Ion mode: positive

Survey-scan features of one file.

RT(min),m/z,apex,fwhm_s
12.24,245.879,1.2e1,6
12.25,139.989,5.4e1,19
12.25,142.988,1.5e1,7
12.26,128.951,1.7e1,10
12.27,165.986,1.7e1,7
12.28,145.951,1.6e1,9
12.30,524.356,1.2e1,4
12.31,143.957,3.0e1,4
12.33,117.961,1.2e1,12
12.34,140.996,2.8e1,25
12.34,335.263,2.3e1,3
12.34,137.969,1.2e1,12
12.36,223.990,1.3e1,11
12.39,182.973,2.7e1,4
12.39,101.508,1.3e1,3
12.39,101.068,1.3e1,10
12.41,165.989,1.9e1,7
12.41,186.967,3.1e1,5
12.41,223.985,1.4e1,6
12.42,139.991,5.6e1,5
12.42,154.973,1.3e1,6
12.42,101.071,1.2e1,7
12.43,143.962,3.4e1,11
12.43,335.258,2.4e1,9
12.46,243.887,2.6e1,5
12.47,143.960,3.4e1,6
12.49,137.964,1.2e1,9
12.52,165.992,1.8e1,3
12.52,100.010,1.5e1,3
12.53,156.989,1.2e1,13
12.53,111.980,1.2e1,7
12.57,523.349,2.9e1,4
12.57,301.146,2.5e1,8
12.57,243.880,2.3e1,5
12.59,141.964,4.0e1,4
12.59,128.953,1.6e1,9
12.63,149.023,2.9e1,11
12.63,100.012,1.4e1,6
12.63,142.993,1.1e1,10
12.64,158.963,4.5e1,48
12.64,165.985,1.6e1,5
12.64,205.088,1.2e1,3
12.65,243.887,1.9e1,5
12.67,141.987,2.5e1,4
12.68,113.963,3.4e1,5
12.68,125.966,1.4e1,10
12.68,130.969,1.4e1,6
12.69,115.966,3.2e1,80
12.69,186.973,3.1e1,4
12.70,241.886,2.1e1,12
12.70,223.988,1.5e1,6
12.71,141.960,3.6e1,7
12.72,141.983,3.0e1,6
12.73,117.959,1.7e1,4
12.75,113.966,2.7e1,3
12.77,182.965,2.5e1,6
12.78,113.964,2.7e1,8
12.79,142.989,1.4e1,7
12.79,149.025,1.2e1,10
12.79,113.015,2.7e1,36
12.79,141.000,2.6e1,6
12.80,509.290,1.3e1,3
12.81,186.984,2.2e1,5
12.82,141.987,3.7e1,8
12.82,186.976,2.9e1,5
12.83,243.889,2.0e1,6
12.83,256.912,1.1e1,5
12.85,141.982,3.4e1,8
12.85,145.956,1.5e1,6
12.86,531.264,3.2e1,7
12.87,112.516,3.0e1,29
12.88,128.950,1.1e1,6
12.89,113.014,2.7e1,12
12.89,510.291,1.4e1,4
12.90,340.353,1.3e1,13
12.90,471.235,1.1e1,4
12.91,101.071,1.5e1,9
12.93,509.286,3.1e1,15
12.94,154.971,2.2e1,6
12.95,182.971,3.0e1,8
12.95,184.987,5.3e1,54
12.95,223.986,1.7e1,5
12.99,243.885,2.1e1,8
12.99,128.954,1.3e1,6
13.00,531.270,3.7e1,8
13.00,137.965,1.3e1,8
13.01,141.962,3.1e1,3
13.01,223.990,1.5e1,3
13.02,182.966,2.4e1,4
13.02,491.274,1.9e1,9
13.02,117.963,1.2e1,8
13.03,143.961,4.2e1,37
13.03,509.297,2.7e1,6
13.04,113.963,2.5e1,22
13.04,154.971,1.3e1,4
13.06,338.273,2.5e1,4
13.06,565.200,1.5e1,4
13.06,137.971,1.4e1,4
13.06,156.989,1.2e1,3
13.06,186.983,2.2e1,3
13.07,100.012,1.5e1,21
13.07,101.069,1.2e1,3
13.08,223.989,2.4e1,5
13.08,338.282,1.8e1,3
13.08,101.006,1.1e1,8
13.09,340.361,1.3e1,3
13.11,141.962,3.1e1,5
13.11,165.987,2.0e1,30
13.13,113.967,2.4e1,6
13.14,241.881,1.8e1,7
13.15,101.071,1.6e1,13
13.15,144.985,1.1e1,5
13.17,117.963,1.4e1,7
13.19,182.968,3.3e1,5
13.20,241.885,2.2e1,6
13.21,141.982,3.2e1,5
13.22,128.956,1.2e1,4
13.23,141.958,2.5e1,8
13.25,145.958,2.2e1,9
13.25,245.878,1.3e1,7
13.27,137.965,1.9e1,5
13.28,158.964,3.2e1,19
13.28,182.964,3.1e1,5
13.32,335.259,3.7e1,4
13.32,243.885,3.4e1,7
13.32,186.980,3.2e1,19
13.34,256.921,1.8e1,5
13.35,165.994,1.8e1,4
13.35,144.984,1.7e1,7
13.37,284.915,1.4e1,10
13.37,101.506,1.2e1,4
13.38,337.274,2.8e1,13
13.38,158.962,2.7e1,7
13.40,223.992,1.9e1,3
13.41,113.015,3.5e1,24
13.41,336.254,2.2e1,5
13.41,417.238,1.4e1,10
13.41,117.961,1.3e1,6
13.42,182.969,2.6e1,9
13.43,140.996,3.3e1,17
13.43,457.227,1.2e1,3
13.44,142.988,1.7e1,10
13.45,145.955,1.9e1,8
13.45,337.278,3.2e1,3
13.47,483.257,5.0e1,4
13.47,140.994,3.6e1,13
13.47,291.608,1.5e1,4
13.48,541.188,3.4e1,6
13.48,639.129,2.5e1,3
13.49,158.960,2.2e1,3
13.49,1021.450,1.1e1,5
13.50,141.987,2.9e1,6
13.50,245.882,1.7e1,6
13.50,491.273,1.6e1,7
13.50,182.964,3.2e1,10
13.51,145.957,2.2e1,4
13.51,578.190,1.8e1,4
13.51,966.538,1.4e1,5
13.52,101.071,1.5e1,8
13.52,300.979,1.4e1,5
13.53,491.280,2.2e1,13
13.55,143.961,4.5e1,25
13.55,158.962,2.4e1,4
13.55,113.965,2.0e1,8
13.56,965.541,3.6e1,3
13.56,115.963,3.0e1,6
13.56,538.180,1.4e1,9
13.56,290.608,4.2e1,19
13.56,639.118,2.1e1,4
13.57,243.886,3.1e1,6
13.57,987.510,2.1e1,8
13.57,165.990,2.0e1,7
13.58,241.887,1.7e1,11
13.58,100.011,1.5e1,11
13.59,473.264,1.7e1,9
13.59,641.102,1.3e1,7
13.60,112.517,2.8e1,10
13.60,1021.456,1.8e1,9
13.60,270.597,1.7e1,5
13.61,965.523,4.6e1,6
13.61,536.184,2.1e1,7
13.61,542.188,2.5e1,14
13.61,484.276,2.3e1,7
13.61,527.236,1.8e1,10
13.63,304.980,2.6e1,4
13.63,509.291,1.5e1,6
13.64,337.274,3.1e1,10
13.65,578.192,1.9e1,4
13.65,313.259,1.8e1,3
13.65,291.108,1.7e1,6
13.65,300.979,1.6e1,5
13.66,448.259,3.8e1,6
13.67,158.964,2.1e1,6
13.67,113.963,2.0e1,4
13.67,270.097,5.2e1,16
13.67,145.955,2.4e1,4
13.67,579.190,1.1e1,6
13.68,182.964,2.8e1,8
13.68,511.219,1.8e1,10
13.68,271.596,1.2e1,5
13.69,537.190,3.6e1,10
13.69,142.989,2.0e1,10
13.69,291.606,1.9e1,6
13.69,507.264,1.6e1,4
13.69,467.267,1.3e1,6
13.70,965.537,4.6e1,8
13.70,186.977,3.3e1,7
13.71,100.011,1.6e1,5
13.71,687.128,1.2e1,4
13.72,466.262,5.2e1,14
13.72,1022.460,1.6e1,3
13.72,158.958,2.0e1,6
13.72,313.270,1.9e1,5
13.72,607.172,1.7e1,9
13.72,156.997,1.3e1,3
13.73,145.958,1.9e1,5
13.74,580.214,1.6e1,11
13.75,284.913,1.7e1,8
13.76,156.994,1.4e1,6
13.77,483.261,5.5e1,4
13.77,270.096,3.5e1,5
13.77,114.014,1.5e1,5
13.77,153.958,1.2e1,4
13.78,141.982,3.6e1,9
13.78,113.963,1.5e1,7
13.78,336.324,1.3e1,4
13.79,117.960,1.7e1,4
13.80,115.966,3.3e1,48
13.80,165.989,1.9e1,15
13.81,140.995,3.9e1,18
13.81,466.267,1.8e1,2
13.81,241.888,1.7e1,4
13.83,128.955,1.3e1,2
13.83,178.991,1.1e1,7
13.83,223.987,2.4e1,11
13.83,540.177,1.3e1,3
13.84,284.908,2.1e1,5
13.85,335.255,1.3e1,5
13.87,145.954,1.9e1,5
13.87,113.967,1.4e1,6
13.88,335.267,1.3e1,6
13.89,245.879,2.6e1,9
13.91,113.017,3.8e1,12
13.91,110.018,2.4e1,25
13.94,241.882,2.2e1,5
13.95,182.968,3.2e1,14
13.95,145.957,2.6e1,9
13.95,113.964,1.7e1,11
13.97,465.262,1.4e1,4
13.97,256.915,1.2e1,6
13.99,443.261,2.1e1,3
14.00,186.983,3.4e1,16
14.00,182.963,3.0e1,12
14.03,141.980,4.6e1,6
14.03,223.989,2.1e1,6
14.05,158.966,2.2e1,4
14.05,101.070,1.8e1,16
14.06,145.960,2.6e1,4
14.08,485.111,1.9e1,5
14.09,284.911,2.6e1,11
14.09,144.978,1.5e1,4
14.09,101.507,1.2e1,9
14.10,145.954,2.3e1,4
14.10,486.107,1.2e1,3
14.10,158.961,1.2e1,4
14.11,141.986,5.0e1,12
14.11,564.548,1.1e1,4
14.12,466.419,1.4e1,4
14.13,243.888,3.7e1,5
14.14,286.910,1.3e1,5
14.16,140.996,4.8e1,13
14.16,142.990,1.8e1,6
14.16,158.964,1.7e1,4
14.16,186.980,3.1e1,7
14.16,100.011,2.4e1,28
14.16,443.331,1.2e1,6
14.17,335.148,2.8e1,5
14.17,241.881,1.6e1,5
14.17,564.534,1.4e1,3
14.17,140.955,1.2e1,2
14.18,158.960,1.5e1,9
14.19,165.991,2.0e1,10
14.19,258.902,1.2e1,6
14.20,284.912,2.1e1,4
14.20,101.009,1.3e1,12
14.21,101.072,1.8e1,4
14.22,580.572,1.5e1,6
14.24,140.993,4.5e1,4
14.24,182.964,3.8e1,19
14.24,245.880,2.5e1,8
14.24,554.554,1.3e1,4
14.24,464.419,1.1e1,4
14.25,114.013,1.2e1,10
14.27,145.957,2.5e1,6
14.27,468.452,1.2e1,9
14.28,241.886,2.1e1,6
14.29,636.664,1.2e1,5
14.29,286.903,1.1e1,7
14.31,101.508,1.5e1,6
14.32,243.885,5.3e1,27
14.32,223.991,2.1e1,6
14.32,564.555,1.2e1,2
14.32,125.972,1.2e1,5
14.33,158.965,1.4e1,6
14.35,142.989,2.2e1,10
14.35,568.572,1.7e1,5
14.37,540.184,1.1e1,5
14.38,554.559,1.8e1,6
14.38,145.954,2.4e1,6
14.38,483.264,1.6e1,6
14.38,538.530,1.5e1,4
14.38,534.487,1.2e1,6
14.39,284.911,2.5e1,3
14.39,506.466,1.4e1,9
14.39,564.549,1.2e1,7
14.40,290.608,1.5e1,5
14.40,566.568,1.2e1,13
14.40,578.563,1.2e1,8
14.41,524.518,1.3e1,6
14.43,140.995,4.3e1,26
14.43,618.596,1.2e1,9
14.43,520.484,1.2e1,7
14.44,588.549,1.2e1,6
14.45,634.616,1.1e1,4
14.46,522.491,1.1e1,6
14.47,639.127,2.3e1,5
14.47,290.609,1.6e1,3
14.47,592.586,1.3e1,7
14.48,186.978,3.2e1,8
14.48,610.629,1.3e1,5
14.49,467.266,2.1e1,3
14.49,144.980,2.0e1,4
14.49,270.597,1.7e1,7
14.49,607.181,1.1e1,5
14.50,483.263,2.0e1,4
14.51,243.883,5.7e1,14
14.51,165.992,2.0e1,7
14.52,143.959,5.6e1,5
14.52,113.966,1.2e1,21
14.53,284.909,2.6e1,8
14.53,223.991,1.9e1,5
14.53,496.478,1.1e1,3
14.54,142.991,1.8e1,6
14.54,602.566,1.1e1,5
14.54,527.237,1.9e1,5
14.54,604.577,1.6e1,6
14.55,639.132,2.4e1,7
14.55,578.194,1.7e1,8
14.55,271.598,1.6e1,5
14.55,101.504,1.6e1,3
14.55,578.564,1.5e1,6
14.56,141.984,4.8e1,30
14.56,182.962,3.7e1,8
14.57,286.906,1.6e1,6
14.57,590.558,1.6e1,5
14.57,291.888,1.4e1,4
14.58,115.964,2.8e1,10
14.58,548.517,1.5e1,6
14.59,483.277,3.2e1,7
14.59,115.965,3.0e1,12
14.59,494.462,1.7e1,10
14.59,165.988,1.7e1,6
14.59,618.587,1.4e1,4
14.60,143.962,5.5e1,7
14.60,145.956,3.5e1,6
14.60,284.914,3.4e1,10
14.60,483.270,3.2e1,15
14.60,223.987,2.2e1,3
14.60,554.562,1.5e1,3
14.60,312.263,2.9e1,6
14.60,506.473,1.8e1,9
14.60,987.512,1.2e1,5
14.60,610.622,1.1e1,3
14.61,538.523,1.5e1,5
14.61,636.643,1.5e1,5
14.61,582.599,1.3e1,7
14.62,302.979,2.1e1,8
14.62,592.579,2.0e1,10
14.62,580.579,1.9e1,7
14.62,590.549,1.5e1,4
14.62,530.473,1.3e1,8
14.63,540.193,4.5e1,7
14.63,271.095,3.8e1,21
14.63,510.484,1.7e1,7
14.63,492.455,1.5e1,11
14.63,534.490,1.3e1,3
14.63,100.958,1.2e1,3
14.64,496.478,1.5e1,4
14.64,632.614,1.4e1,9
14.64,660.633,1.3e1,7
14.65,608.608,2.2e1,6
14.65,241.890,1.8e1,4
14.65,596.603,1.3e1,6
14.65,182.962,3.6e1,8
14.65,270.598,2.1e1,3
14.65,480.456,2.0e1,6
14.65,537.201,1.6e1,4
14.65,562.547,1.5e1,4
14.65,110.016,1.4e1,7
14.67,506.252,5.9e1,4
